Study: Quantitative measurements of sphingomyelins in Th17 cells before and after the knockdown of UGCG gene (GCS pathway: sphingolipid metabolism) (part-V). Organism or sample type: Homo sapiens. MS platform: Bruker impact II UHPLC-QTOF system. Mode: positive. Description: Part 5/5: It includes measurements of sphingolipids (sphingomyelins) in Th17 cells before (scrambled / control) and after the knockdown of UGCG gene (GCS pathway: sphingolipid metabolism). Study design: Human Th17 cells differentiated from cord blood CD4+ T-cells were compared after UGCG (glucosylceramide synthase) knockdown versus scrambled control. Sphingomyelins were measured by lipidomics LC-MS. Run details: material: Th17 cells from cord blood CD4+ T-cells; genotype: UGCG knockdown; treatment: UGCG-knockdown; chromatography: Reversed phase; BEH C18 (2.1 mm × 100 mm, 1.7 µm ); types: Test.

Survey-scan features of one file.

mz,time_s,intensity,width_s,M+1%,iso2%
473.299,219,2.8e3,5,27,-
359.208,219,1.9e3,5,-,-
282.276,219,1.9e3,4,-,-
466.406,219,1.6e3,5,-,-
361.206,219,1.3e3,5,-,-
577.443,219,1.0e3,7,54,-
550.383,219,9.1e2,4,-,-
230.209,219,5.5e3,4,17,-
680.446,219,2.5e3,5,52,-
355.067,219,2.0e3,4,36,21
435.364,219,1.8e3,5,-,-
278.242,219,1.6e3,8,-,-
318.182,219,1.2e3,5,-,-
457.326,219,1.1e3,6,-,-
568.474,220,1.5e3,4,35,-
382.271,220,1.5e3,5,29,-
670.504,220,1.3e3,5,41,-
375.203,220,1.3e3,4,-,-
411.247,220,1.2e3,6,-,-
374.095,220,8.5e2,3,-,-
332.159,220,8.3e2,36,-,-
399.321,220,8.0e2,12,-,-
645.462,220,3.8e3,5,80,-
294.237,220,1.0e3,5,-,-
360.290,220,9.7e2,6,-,-
399.248,220,7.4e2,8,-,-
398.245,221,1.6e3,5,-,-
417.333,221,1.2e3,6,-,-
367.221,221,1.1e3,6,-,-
436.366,221,8.9e2,3,-,-
700.447,221,7.8e2,6,-,-
325.318,221,5.9e3,5,24,-
623.449,221,4.0e3,5,75,-
445.116,221,1.8e3,5,-,-
689.518,221,9.7e2,5,-,-
351.247,221,9.0e2,6,-,-
428.267,221,8.9e2,6,-,-
1047.546,221,8.9e2,4,74,-
636.455,222,1.2e3,5,-,-
504.302,222,1.1e3,4,-,-
446.116,222,9.2e2,5,-,-
460.411,222,7.7e2,12,-,-
601.435,222,4.8e3,5,72,-
626.479,222,1.1e3,5,45,-
497.463,223,3.9e3,4,35,-
519.446,223,2.7e3,5,38,-
535.419,223,1.7e3,3,42,-
666.465,223,1.1e3,14,-,-
579.423,223,4.6e3,5,74,-
313.270,224,3.6e3,5,26,-
331.281,224,3.5e3,5,25,-
722.494,224,3.0e3,9,49,19
582.453,224,1.4e3,5,35,-
239.234,224,1.0e3,5,-,-
606.464,224,9.1e2,4,76,-
721.494,224,8.0e2,5,-,-
590.735,224,7.8e2,6,-,-
270.276,224,2.6e3,5,-,-
706.518,224,1.1e3,6,-,-
566.378,224,7.4e2,5,-,-
364.339,225,5.6e3,5,24,-
557.410,225,4.7e3,4,51,-
401.205,225,2.3e3,8,25,-
406.248,225,1.2e3,4,39,-
466.198,225,7.7e2,7,-,-
364.253,225,7.4e2,12,-,-
854.573,225,9.5e2,8,45,-
395.252,226,4.5e3,5,25,12
535.397,226,4.0e3,5,64,-
554.458,226,1.1e3,10,51,-
405.354,226,9.6e2,5,-,-
642.510,226,8.8e2,8,-,-
520.467,226,8.8e2,11,-,-
466.198,226,7.7e2,7,-,-
325.268,226,4.1e3,5,-,-
447.155,226,3.1e3,5,39,-
379.278,226,2.2e3,8,39,-
538.427,226,2.0e3,4,33,-
357.297,226,1.7e3,7,35,-
524.448,226,1.2e3,5,-,-
424.278,227,4.7e3,5,26,-
341.242,227,2.2e3,5,-,-
408.304,227,1.1e3,3,-,-
832.558,227,1.0e3,5,80,-
513.383,227,3.0e3,5,59,-
320.312,227,1.3e3,5,-,-
561.050,227,7.7e2,5,105,-
855.074,227,7.5e2,4,-,-
664.450,228,4.1e3,6,38,-
281.242,228,1.5e3,5,-,-
635.486,228,9.7e2,5,67,-
491.371,228,2.5e3,5,53,-
494.400,228,2.5e3,4,39,-
510.432,228,1.2e3,9,35,-
326.270,228,8.9e2,9,-,-
598.484,228,8.0e2,11,-,-
370.253,229,2.4e3,8,-,-
964.706,229,7.6e2,5,66,-
348.271,229,3.1e3,6,31,-
594.408,229,2.5e3,4,33,-
518.272,229,1.6e3,4,30,-
406.241,229,1.5e3,4,29,-
927.494,229,9.1e2,4,76,-
481.288,229,9.1e2,9,39,-
429.085,229,8.6e2,4,-,-
306.223,229,7.6e2,6,-,-
469.357,230,1.9e3,5,60,-
534.245,230,1.8e3,4,39,34
810.548,230,1.7e3,8,59,-
512.265,230,7.9e2,4,-,-
398.245,231,2.6e3,5,-,-
382.271,231,2.1e3,5,33,-
450.375,231,1.6e3,5,38,-
788.533,231,1.5e3,7,88,-
466.406,231,1.1e3,9,-,-
920.681,231,1.0e3,5,70,-
360.290,231,8.4e2,4,-,-
546.375,231,8.1e2,4,-,-
447.345,231,1.2e3,5,59,-
422.212,231,9.5e2,4,-,-
363.248,232,2.4e3,5,-,-
379.221,232,2.2e3,4,20,-
510.388,232,1.5e3,4,-,-
876.656,232,1.3e3,5,46,-
466.326,232,2.5e3,4,33,-
240.964,232,9.9e2,15,-,-
355.203,232,8.1e2,2,-,-
703.534,233,4.7e3,6,48,16
766.522,233,2.1e3,9,62,-
716.422,233,1.9e3,6,42,20
458.468,233,1.5e3,5,49,-
411.304,233,1.3e3,6,-,-
532.370,233,9.0e2,4,-,-
442.274,233,4.3e3,5,41,13
420.292,233,3.1e3,4,33,15
620.425,233,2.4e3,8,34,29
832.630,233,1.7e3,5,54,-
406.349,233,1.2e3,5,-,-
389.323,233,9.8e2,5,-,-
664.505,233,9.2e2,6,67,-
744.507,234,1.8e3,7,76,-
700.448,234,1.7e3,7,50,-
422.380,234,1.0e3,7,-,-
722.494,234,4.7e3,6,40,10
371.098,234,4.5e3,4,32,26
396.287,234,2.4e3,5,43,-
651.118,234,1.6e3,4,42,26
650.120,234,1.5e3,4,-,-
445.116,234,1.5e3,4,-,-
607.092,234,9.4e2,5,101,-
223.060,234,9.1e2,4,-,-
532.376,234,8.3e2,7,55,-
611.164,234,8.3e2,4,51,-
593.153,234,7.6e2,5,-,-
374.306,235,2.7e3,4,-,-
788.604,235,2.5e3,5,48,-
413.320,235,2.4e3,4,37,-
649.120,235,2.1e3,4,-,-
356.294,235,1.9e3,5,-,-
429.294,235,1.8e3,5,-,-
355.066,235,1.2e3,4,-,-
367.278,235,1.0e3,5,-,-
446.117,235,8.0e2,5,-,-
412.261,235,5.0e3,5,40,16
395.252,235,4.5e3,5,26,12
372.253,235,4.5e3,10,26,-
213.181,235,4.2e3,4,-,-
357.296,235,3.5e3,4,24,-
379.278,235,2.3e3,5,24,-
722.995,236,1.4e3,7,133,-
577.741,236,1.4e3,4,79,-
592.417,236,1.0e3,4,93,-
399.247,236,7.9e2,7,-,-
375.309,236,7.8e2,6,-,-
407.433,236,7.8e2,4,-,-
361.328,237,3.1e3,8,31,-
468.342,237,1.8e3,4,-,-
415.221,237,9.7e2,7,-,-
836.588,237,8.7e2,8,-,-
383.252,237,8.4e2,6,-,-
393.273,237,8.2e2,5,-,-
987.550,237,7.4e2,6,63,-
691.486,237,3.0e3,5,54,28
452.515,237,2.8e3,4,47,-
744.577,237,2.8e3,5,48,-
675.512,237,2.5e3,4,40,13
647.564,237,1.5e3,5,51,-
563.065,237,1.2e3,5,112,-
625.583,237,1.2e3,5,47,-
693.525,237,1.0e3,5,53,-
663.539,237,9.0e2,4,48,-
444.328,237,7.8e2,12,-,-
393.183,238,2.0e3,11,-,-
700.480,238,1.5e3,7,88,-
678.968,238,1.2e3,7,-,-
835.582,238,1.1e3,6,84,-
500.295,238,8.5e2,5,-,-
484.321,238,7.8e2,6,-,-
395.288,238,2.3e3,4,-,-
813.569,238,1.9e3,4,66,-
